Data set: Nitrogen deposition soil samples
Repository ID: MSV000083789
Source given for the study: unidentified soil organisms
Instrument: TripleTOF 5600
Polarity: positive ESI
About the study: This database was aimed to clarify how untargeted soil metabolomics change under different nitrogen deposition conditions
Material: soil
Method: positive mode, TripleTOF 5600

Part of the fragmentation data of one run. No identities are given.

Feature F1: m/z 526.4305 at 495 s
[526.426,64]  [509.400,16]
[508.347,4]  [337.279,3]
[327.202,100]  [309.191,7]
[283.172,5]  [239.142,3]
[221.143,12]  [195.124,2]
[177.114,20]  [133.086,44]
[89.060,47]  [87.045,4]
[45.037,6]

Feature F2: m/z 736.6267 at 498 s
[736.628,10]  [701.435,10]
[700.591,6]  [482.289,3]
[457.382,13]  [457.359,13]
[457.331,27]  [457.302,10]
[457.281,3]  [439.332,38]
[439.306,28]  [421.346,10]
[421.304,2]  [411.381,7]
[411.322,5]  [333.177,18]
[280.282,20]  [280.262,100]
[263.238,74]  [245.226,33]
[217.196,4]  [175.145,7]
[163.145,5]  [156.141,5]
[147.118,3]  [142.122,3]
[123.116,4]  [121.102,5]
[109.103,5]  [107.087,2]
[105.069,2]  [100.078,7]
[95.086,3]  [83.049,3]
[81.071,5]  [80.049,8]

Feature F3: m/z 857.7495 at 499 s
[578.521,34]  [578.495,54]
[439.364,18]  [438.876,59]
[438.858,100]  [299.741,5]
[299.725,10]  [299.238,83]

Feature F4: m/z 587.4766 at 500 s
[587.476,63]  [570.455,24]
[569.420,24]  [448.353,42]
[447.854,24]  [338.200,27]
[338.184,5]  [337.203,14]
[337.186,100]  [336.188,14]
[308.249,37]  [308.148,9]
[280.262,17]  [279.264,4]
[224.068,15]  [184.027,14]
[170.011,13]  [163.077,13]

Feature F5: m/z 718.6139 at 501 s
[718.608,7]  [701.624,28]
[701.598,9]  [701.421,2]
[700.604,3]  [700.583,5]
[683.611,17]  [682.604,17]
[665.592,100]  [664.582,9]
[658.413,2]  [578.985,3]
[439.347,32]  [438.863,3]
[438.310,2]  [402.355,7]
[401.353,36]  [385.325,6]
[384.324,41]  [355.306,5]
[333.173,2]  [299.740,7]
[299.240,5]  [280.260,2]
[263.237,3]  [255.209,3]
[160.110,2]  [105.070,4]

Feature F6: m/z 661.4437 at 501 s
[661.452,31]  [383.220,18]
[382.310,8]  [382.214,18]
[382.181,12]  [381.293,2]
[336.185,100]  [334.174,11]
[294.138,8]  [292.125,12]
[291.163,7]  [268.127,7]
[266.104,7]  [240.081,3]
[224.058,6]  [198.039,10]
[184.023,13]  [170.008,11]
[155.997,3]  [131.081,2]
[97.101,2]

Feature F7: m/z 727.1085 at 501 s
[709.507,16]  [692.520,10]
[587.469,14]  [448.327,8]
[447.841,45]  [447.360,19]
[337.195,100]  [294.154,13]
[262.232,11]  [170.010,3]
[135.118,2]  [109.102,2]

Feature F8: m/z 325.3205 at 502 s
[307.260,20]  [111.117,8]
[95.089,13]  [93.076,4]
[67.058,9]  [55.059,6]
[46.068,100]

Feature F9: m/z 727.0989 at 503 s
[587.485,4]  [587.470,13]
[448.349,11]  [447.857,32]
[447.349,4]  [446.355,11]
[338.199,30]  [337.191,100]
[334.182,13]  [307.728,16]
[307.218,3]  [280.259,21]
[263.232,12]  [184.030,2]
[163.148,9]  [147.081,7]
[109.107,7]

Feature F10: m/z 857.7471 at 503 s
[718.122,6]  [578.997,41]
[578.523,3]  [578.497,18]
[578.481,37]  [447.854,19]
[439.362,40]  [438.866,100]
[299.747,13]  [299.237,84]

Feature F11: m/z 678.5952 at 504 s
[643.467,16]  [399.342,49]
[399.311,8]  [399.247,4]
[382.336,4]  [381.334,100]
[363.329,80]  [345.339,2]
[345.316,24]  [336.194,4]
[335.335,8]  [327.311,10]
[327.296,4]  [291.228,4]
[280.256,5]  [247.208,3]
[212.046,2]  [187.146,3]
[163.149,3]  [159.113,4]
[119.087,4]  [95.087,11]
[83.087,2]  [81.070,2]

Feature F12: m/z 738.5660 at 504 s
[459.305,30]  [423.328,2]
[413.197,2]  [333.241,57]
[315.231,100]  [280.262,5]
[263.243,4]  [245.153,2]
[219.210,2]  [191.106,5]
[149.134,4]  [125.133,3]

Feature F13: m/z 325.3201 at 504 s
[109.107,12]  [107.087,3]
[95.086,31]  [93.069,14]
[91.056,11]  [81.069,26]
[79.059,36]  [77.036,8]
[71.088,10]  [67.056,12]
[65.039,2]  [55.056,6]
[46.068,100]

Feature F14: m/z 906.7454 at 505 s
[906.735,8]  [853.516,4]
[627.493,100]  [349.242,2]
[348.239,72]  [302.232,12]

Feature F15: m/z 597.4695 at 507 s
[597.478,7]  [562.442,9]
[558.468,7]  [558.444,19]
[558.416,15]  [544.438,7]
[417.326,4]  [318.244,21]
[318.222,100]  [318.180,5]
[290.275,13]  [280.259,4]
[263.237,8]  [256.263,61]
[147.114,10]  [95.086,8]
[88.081,8]

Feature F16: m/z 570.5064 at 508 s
[535.432,2]  [535.408,7]
[517.458,12]  [440.374,6]
[439.875,6]  [431.377,23]
[430.871,24]  [303.247,30]
[302.243,62]  [302.212,4]
[291.747,17]  [291.248,100]
[290.257,12]  [290.245,3]
[268.262,13]  [263.245,18]
[189.093,3]  [181.085,8]
[173.128,2]  [163.150,4]
[151.110,4]  [149.127,8]
[137.132,4]  [135.111,8]
[133.063,6]  [125.096,2]
[123.112,5]  [111.116,3]
[111.081,3]  [97.103,4]
[95.087,6]  [83.088,4]
[81.070,5]  [69.071,3]
[43.021,3]

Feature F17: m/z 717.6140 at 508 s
[701.642,22]  [701.604,20]
[699.498,4]  [699.467,20]
[682.608,13]  [682.394,4]
[681.614,26]  [681.579,26]
[665.600,26]  [663.608,6]
[663.568,60]  [504.287,4]
[438.860,59]  [438.292,59]
[417.334,7]  [401.352,47]
[399.338,20]  [384.328,47]
[355.296,6]  [319.130,12]
[299.261,14]  [299.236,100]
[280.262,11]  [177.116,2]
[173.137,2]  [145.100,10]
[137.131,4]  [131.086,10]

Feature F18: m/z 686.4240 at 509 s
[668.640,19]  [668.607,100]
[429.085,15]  [407.310,22]
[407.283,5]  [387.347,38]
[387.335,14]  [386.342,10]
[345.304,31]  [327.294,17]
[327.282,17]  [145.054,6]
[109.100,13]

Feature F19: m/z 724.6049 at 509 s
[724.597,23]  [445.361,2]
[428.337,3]  [427.343,100]
[409.330,44]  [353.305,9]
[335.298,4]  [280.262,11]
[263.240,5]  [245.224,3]

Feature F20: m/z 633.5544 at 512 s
[615.514,2]  [354.408,4]
[354.298,100]  [354.140,3]
[336.294,6]  [308.296,9]
[280.259,2]  [118.086,30]
[72.082,12]

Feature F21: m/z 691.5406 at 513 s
[691.533,32]  [689.254,7]
[412.287,100]  [411.328,10]
[411.304,10]  [394.278,22]
[366.282,7]  [364.297,7]
[364.282,10]  [318.284,3]
[301.149,7]  [280.268,5]
[263.243,13]  [245.224,3]
[150.058,32]  [133.032,9]
[109.104,3]  [104.053,16]

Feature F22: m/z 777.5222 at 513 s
[777.522,100]  [759.601,19]
[759.529,29]  [759.439,13]
[742.538,4]  [742.509,6]
[741.493,6]  [740.490,28]
[731.541,8]  [706.492,4]
[675.448,4]  [596.380,11]
[562.346,5]  [561.390,7]
[558.366,7]  [498.374,5]
[498.187,10]  [497.356,5]
[497.321,5]  [469.357,7]
[468.340,21]  [451.332,8]
[409.293,5]  [355.279,4]
[355.251,4]  [337.244,20]
[335.164,6]  [280.269,5]
[242.148,11]  [233.164,10]
[213.158,4]  [189.120,9]
[95.085,5]  [86.098,9]
[80.055,6]  [72.081,4]

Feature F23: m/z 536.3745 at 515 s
[536.374,56]  [503.131,5]
[501.380,5]  [415.052,6]
[357.301,38]  [339.291,53]
[326.969,5]  [283.262,12]
[282.056,6]  [281.050,21]
[269.266,8]  [265.253,49]
[256.254,5]  [247.242,33]
[233.224,4]  [195.169,3]
[184.073,100]  [177.158,4]
[149.135,8]  [147.065,9]
[135.117,10]  [125.001,3]
[121.103,4]  [109.109,3]
[107.085,4]  [104.103,9]
[97.102,4]  [95.088,8]
[93.070,3]  [86.098,5]
[85.102,3]  [85.032,3]
[83.084,3]  [81.071,4]
[80.051,3]  [67.059,3]

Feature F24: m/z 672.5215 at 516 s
[655.503,100]  [654.441,53]
[609.357,41]  [275.174,7]
[177.114,5]  [133.086,33]
[89.060,33]  [85.104,8]
[83.087,7]  [71.088,7]
[45.035,6]

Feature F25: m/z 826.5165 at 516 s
[826.510,19]  [809.555,5]
[629.443,3]  [629.414,6]
[611.416,11]  [529.415,30]
[485.401,8]  [485.375,10]
[467.371,100]  [455.365,4]
[437.363,5]  [381.348,4]
[321.239,2]  [313.271,31]
[229.141,20]  [155.105,5]

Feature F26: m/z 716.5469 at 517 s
[716.542,26]  [699.509,25]
[681.521,75]  [681.471,100]
[665.622,74]  [665.586,37]
[645.512,24]  [401.348,76]
[384.341,28]  [384.318,94]
[355.195,36]  [251.175,30]
[215.141,42]  [173.137,50]
[145.100,23]  [135.122,11]
[131.089,44]  [119.085,42]
[117.070,78]  [85.099,9]

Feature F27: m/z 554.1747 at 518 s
[429.076,3]  [371.099,71]
[356.082,3]  [355.069,100]
[341.025,8]  [297.080,7]
[285.003,2]  [281.051,44]
[266.999,31]  [265.022,4]
[223.063,44]  [207.032,27]
[73.048,10]

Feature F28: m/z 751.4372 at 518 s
[751.441,100]  [719.414,11]
[701.424,1]  [701.383,1]
[502.303,1]  [501.317,19]
[487.275,1]  [237.111,2]

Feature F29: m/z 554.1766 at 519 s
[445.117,4]  [371.101,69]
[355.070,100]  [341.016,6]
[297.084,5]  [281.051,40]
[267.000,37]  [265.021,2]
[223.063,38]  [207.033,20]
[147.069,3]  [73.048,13]

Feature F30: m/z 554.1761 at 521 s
[519.442,3]  [501.441,3]
[371.099,67]  [369.936,3]
[355.103,2]  [355.071,100]
[341.012,6]  [297.077,7]
[281.245,6]  [281.051,44]
[266.997,38]  [256.263,43]
[223.066,32]  [207.032,26]
[149.136,3]  [147.064,2]
[145.099,2]  [123.120,3]
[80.052,3]  [73.047,10]
